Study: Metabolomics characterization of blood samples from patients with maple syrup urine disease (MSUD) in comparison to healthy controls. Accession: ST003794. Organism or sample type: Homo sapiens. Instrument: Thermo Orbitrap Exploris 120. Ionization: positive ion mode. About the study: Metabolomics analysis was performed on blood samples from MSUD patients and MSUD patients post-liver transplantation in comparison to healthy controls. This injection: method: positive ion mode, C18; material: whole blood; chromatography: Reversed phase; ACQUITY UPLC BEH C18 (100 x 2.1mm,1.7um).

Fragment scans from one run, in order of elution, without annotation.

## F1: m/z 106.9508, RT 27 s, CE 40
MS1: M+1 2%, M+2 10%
60.0447 : 1.000
96.7050 : 0.161

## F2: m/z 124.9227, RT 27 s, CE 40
98.9840 : 1.000
51.9364 : 0.504

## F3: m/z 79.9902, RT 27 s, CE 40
53.0392 : 1.000
65.8220 : 0.573

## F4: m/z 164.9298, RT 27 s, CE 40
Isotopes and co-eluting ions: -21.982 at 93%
164.9297 : 1.000
62.9822 : 0.359
96.9219 : 0.054

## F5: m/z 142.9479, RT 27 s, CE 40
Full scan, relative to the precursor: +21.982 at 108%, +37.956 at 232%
84.0811 : 1.000
124.9377 : 0.583
142.9475 : 0.388
125.2546 : 0.094
94.7183 : 0.077

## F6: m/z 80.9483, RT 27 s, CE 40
80.9482 : 1.000
79.0548 : 0.046

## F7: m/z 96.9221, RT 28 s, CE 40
96.9219 : 1.000
97.0651 : 0.152

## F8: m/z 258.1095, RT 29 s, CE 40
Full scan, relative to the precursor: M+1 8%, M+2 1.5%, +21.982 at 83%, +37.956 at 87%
104.1070 : 1.000
258.1093 : 0.382
124.9996 : 0.239
86.0967 : 0.166
184.0728 : 0.124
60.0812 : 0.079
105.1107 : 0.042
98.9843 : 0.022

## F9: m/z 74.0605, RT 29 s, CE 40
74.0604 : 1.000
56.0500 : 0.916
57.0340 : 0.503
71.0294 : 0.043

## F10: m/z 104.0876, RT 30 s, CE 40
60.0812 : 1.000
58.0656 : 0.097
59.0736 : 0.031
61.0845 : 0.030

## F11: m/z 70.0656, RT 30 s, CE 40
70.0655 : 1.000
68.0499 : 0.020

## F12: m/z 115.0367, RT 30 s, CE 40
70.0655 : 1.000

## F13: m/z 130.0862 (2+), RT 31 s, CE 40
84.0810 : 1.000
84.0447 : 0.827
130.0854 : 0.315
70.0656 : 0.063
85.0846 : 0.054
56.0499 : 0.042
85.0480 : 0.040
85.0292 : 0.034

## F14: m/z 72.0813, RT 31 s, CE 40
55.0547 : 1.000
72.0812 : 0.859
57.0578 : 0.282
56.0501 : 0.044
53.0391 : 0.040
56.0582 : 0.039

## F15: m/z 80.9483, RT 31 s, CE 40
80.9482 : 1.000
79.0545 : 0.735
53.0393 : 0.309

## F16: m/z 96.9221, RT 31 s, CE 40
96.9219 : 1.000
70.0656 : 0.381
79.0543 : 0.145
69.0705 : 0.139
56.0110 : 0.121
55.0544 : 0.116
70.0294 : 0.103

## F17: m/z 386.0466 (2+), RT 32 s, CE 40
174.0386 : 1.000
180.9037 : 0.673
386.0500 : 0.598
70.0655 : 0.416
120.9662 : 0.283
326.8795 : 0.265
164.9314 : 0.209
119.0106 : 0.208
234.9969 : 0.207
196.8769 : 0.202
129.1020 : 0.154
142.9483 : 0.149
84.0811 : 0.113
86.0966 : 0.095
212.8521 : 0.094
152.0568 : 0.060
110.0713 : 0.059
136.0613 : 0.054
134.0273 : 0.054
112.8966 : 0.053
141.1051 : 0.050
186.9109 : 0.048
175.0421 : 0.047
192.9986 : 0.047
60.0446 : 0.045
84.0450 : 0.041
479.2746 : 0.040
182.9071 : 0.039

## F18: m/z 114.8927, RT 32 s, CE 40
70.0655 : 1.000

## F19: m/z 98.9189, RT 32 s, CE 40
98.9195 : 1.000
72.0449 : 0.525
80.9744 : 0.480
81.0708 : 0.297
74.9968 : 0.183

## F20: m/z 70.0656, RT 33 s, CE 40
70.0655 : 1.000
68.0499 : 0.024

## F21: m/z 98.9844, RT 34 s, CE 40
98.9843 : 1.000
80.9736 : 0.019

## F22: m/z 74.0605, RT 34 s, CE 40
74.0604 : 1.000
56.0500 : 0.609
57.0340 : 0.354
71.0295 : 0.027
57.0614 : 0.020

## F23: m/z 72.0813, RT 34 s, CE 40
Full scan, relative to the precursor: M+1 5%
55.0547 : 1.000
72.0811 : 0.884
57.0578 : 0.320
53.0391 : 0.056
56.0501 : 0.052
56.0582 : 0.039

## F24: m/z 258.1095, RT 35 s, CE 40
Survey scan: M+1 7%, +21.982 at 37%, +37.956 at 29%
104.1070 : 1.000
258.1093 : 0.392
124.9997 : 0.228
86.0967 : 0.158
184.0729 : 0.112
60.0812 : 0.076
105.1105 : 0.042
98.9842 : 0.021

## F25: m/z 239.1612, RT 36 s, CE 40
239.1611 : 1.000
180.9046 : 0.411
136.0750 : 0.135

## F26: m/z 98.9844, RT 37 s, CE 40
98.9843 : 1.000
80.9738 : 0.015
81.0701 : 0.008

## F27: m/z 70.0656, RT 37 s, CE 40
70.0655 : 1.000
68.0500 : 0.024

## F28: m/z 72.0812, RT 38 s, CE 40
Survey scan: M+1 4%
55.0547 : 1.000
72.0811 : 0.805
57.0578 : 0.264
56.0500 : 0.044
53.0391 : 0.042
56.0581 : 0.037

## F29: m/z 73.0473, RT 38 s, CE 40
55.0548 : 1.000
73.0472 : 0.661
56.0581 : 0.483
56.0500 : 0.240
61.0110 : 0.141
57.0341 : 0.126
58.0610 : 0.086
57.0578 : 0.047
53.0392 : 0.045
62.9899 : 0.043
55.0183 : 0.037
58.0418 : 0.036

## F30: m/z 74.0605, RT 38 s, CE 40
74.0604 : 1.000
56.0500 : 0.238
57.0339 : 0.165
56.9654 : 0.018
71.0296 : 0.013
56.9376 : 0.010
62.0109 : 0.010
56.8904 : 0.010

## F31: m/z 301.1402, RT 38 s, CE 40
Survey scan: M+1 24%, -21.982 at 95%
301.1399 : 1.000
182.9901 : 0.202
70.0658 : 0.146
180.9028 : 0.128
156.9749 : 0.091
228.9939 : 0.080
217.2773 : 0.056
84.0447 : 0.054
260.2941 : 0.042
141.0990 : 0.038
83.9990 : 0.037

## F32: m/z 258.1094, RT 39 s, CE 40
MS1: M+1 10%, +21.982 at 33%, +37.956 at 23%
104.1071 : 1.000
258.1093 : 0.383
124.9998 : 0.218
86.0968 : 0.163
184.0728 : 0.111
60.0812 : 0.081
105.1102 : 0.032
98.9836 : 0.024

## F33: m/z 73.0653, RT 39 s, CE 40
55.0547 : 1.000
56.0581 : 0.446
73.0651 : 0.396
56.0501 : 0.164
61.0109 : 0.112
57.0340 : 0.082
58.0611 : 0.068
53.0391 : 0.053
57.0579 : 0.039
58.0419 : 0.038
55.0183 : 0.035
62.9901 : 0.031

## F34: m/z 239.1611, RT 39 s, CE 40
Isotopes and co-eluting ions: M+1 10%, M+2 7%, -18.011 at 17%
239.1609 : 1.000
180.9016 : 0.063
54.0705 : 0.043

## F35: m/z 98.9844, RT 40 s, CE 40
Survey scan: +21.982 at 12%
98.9843 : 1.000
81.0704 : 0.020
80.9741 : 0.018
79.0545 : 0.007

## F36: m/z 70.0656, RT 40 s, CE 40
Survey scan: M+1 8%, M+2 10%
70.0656 : 1.000
68.0500 : 0.018
53.0026 : 0.010
56.0260 : 0.006

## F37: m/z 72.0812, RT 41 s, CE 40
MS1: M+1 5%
55.0547 : 1.000
72.0812 : 0.811
57.0578 : 0.281
53.0391 : 0.052
56.0500 : 0.047
56.0581 : 0.042

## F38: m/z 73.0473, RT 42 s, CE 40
55.0548 : 1.000
56.0581 : 0.659
73.0473 : 0.498
58.0610 : 0.111
61.0108 : 0.105
57.0578 : 0.065
57.0340 : 0.052
53.0392 : 0.042
62.9902 : 0.032
54.0425 : 0.030
58.0419 : 0.026
55.0183 : 0.023
58.0551 : 0.021

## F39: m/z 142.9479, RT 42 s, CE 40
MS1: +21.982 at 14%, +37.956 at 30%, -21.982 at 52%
100.0768 : 1.000
98.0597 : 0.917
84.0815 : 0.763
98.0969 : 0.677
124.9388 : 0.498
125.1085 : 0.399

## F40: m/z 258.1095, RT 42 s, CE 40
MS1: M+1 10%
104.1072 : 1.000
258.1089 : 0.376
124.9998 : 0.230
86.0969 : 0.155
184.0721 : 0.133
60.0813 : 0.093
105.1101 : 0.039
213.8155 : 0.037
137.0449 : 0.029
84.0815 : 0.027
123.0549 : 0.027
84.0447 : 0.022
71.0738 : 0.022
104.1304 : 0.022
98.9838 : 0.020

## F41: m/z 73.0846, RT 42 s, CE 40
55.0548 : 1.000
56.0581 : 0.859
73.0847 : 0.567
58.0610 : 0.142
61.0109 : 0.134
56.0503 : 0.110
53.0392 : 0.046
57.0579 : 0.045
57.0342 : 0.045
62.9903 : 0.038
55.0184 : 0.035
54.0427 : 0.029
58.0420 : 0.023

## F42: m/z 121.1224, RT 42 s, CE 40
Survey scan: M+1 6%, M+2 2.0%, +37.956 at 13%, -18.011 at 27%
93.0698 : 1.000
76.0219 : 0.666
103.0546 : 0.523
91.0547 : 0.489
65.0389 : 0.486
58.9953 : 0.469
105.0703 : 0.347
81.0449 : 0.294
79.0545 : 0.282
77.0389 : 0.252

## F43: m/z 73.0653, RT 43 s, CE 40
55.0548 : 1.000
56.0581 : 0.644
73.0652 : 0.355
61.0109 : 0.113
58.0610 : 0.106
56.0501 : 0.087
57.0579 : 0.070
57.0340 : 0.055
62.9902 : 0.041
53.0392 : 0.041
55.0184 : 0.033
54.0425 : 0.030
58.0421 : 0.028
58.0552 : 0.021

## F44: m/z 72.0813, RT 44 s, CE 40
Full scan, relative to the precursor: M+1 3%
55.0547 : 1.000
72.0812 : 0.703
57.0578 : 0.257
53.0391 : 0.046
56.0501 : 0.039
56.0582 : 0.035

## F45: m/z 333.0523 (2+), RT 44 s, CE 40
136.0614 : 1.000
124.0393 : 0.795
123.0552 : 0.369
97.0286 : 0.236
428.0360 : 0.110
137.0643 : 0.063
303.0688 : 0.053
125.0432 : 0.052
348.0695 : 0.047
232.0832 : 0.045
70.0659 : 0.040
136.0851 : 0.039
84.0448 : 0.033
214.6076 : 0.032
80.0507 : 0.028
106.0291 : 0.028
214.5677 : 0.023
165.1885 : 0.021

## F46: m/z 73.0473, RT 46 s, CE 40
55.0547 : 1.000
73.0473 : 0.659
56.0580 : 0.237
61.0108 : 0.154
56.0506 : 0.105
57.0341 : 0.061
62.9903 : 0.053
53.0391 : 0.049
58.0421 : 0.032
55.0182 : 0.032
58.0611 : 0.030
71.0297 : 0.027
57.0577 : 0.024

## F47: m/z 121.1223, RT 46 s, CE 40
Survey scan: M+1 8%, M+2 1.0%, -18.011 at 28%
93.0699 : 1.000
76.0219 : 0.729
103.0538 : 0.682
65.0387 : 0.593
91.0543 : 0.532
105.0695 : 0.411
95.0489 : 0.400
86.9894 : 0.325
107.9702 : 0.275
77.0388 : 0.269
80.1006 : 0.264

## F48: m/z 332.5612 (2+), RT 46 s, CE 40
136.0615 : 1.000
123.0550 : 0.585
124.0392 : 0.577
97.0283 : 0.200
428.0339 : 0.129
348.0685 : 0.052
80.0495 : 0.051
232.0829 : 0.046
70.0657 : 0.045
350.0659 : 0.042
314.0535 : 0.038
137.0639 : 0.035
125.0423 : 0.025
641.9008 : 0.024
84.0443 : 0.023
136.0963 : 0.022
106.0295 : 0.022

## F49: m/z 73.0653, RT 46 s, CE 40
55.0547 : 1.000
73.0652 : 0.418
56.0582 : 0.210
61.0107 : 0.159
56.0501 : 0.126
57.0340 : 0.055
71.0297 : 0.054
55.0182 : 0.040
58.0607 : 0.036
62.9902 : 0.036
58.0417 : 0.030
53.0392 : 0.030

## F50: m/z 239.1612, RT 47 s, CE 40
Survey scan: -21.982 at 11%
239.1615 : 1.000
97.0284 : 0.115
156.9730 : 0.085
152.0567 : 0.057

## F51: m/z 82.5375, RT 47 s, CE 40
55.0548 : 1.000
71.0296 : 0.847
62.0244 : 0.352
72.0283 : 0.115
80.0348 : 0.048
80.0581 : 0.044
53.0389 : 0.037
63.0232 : 0.033
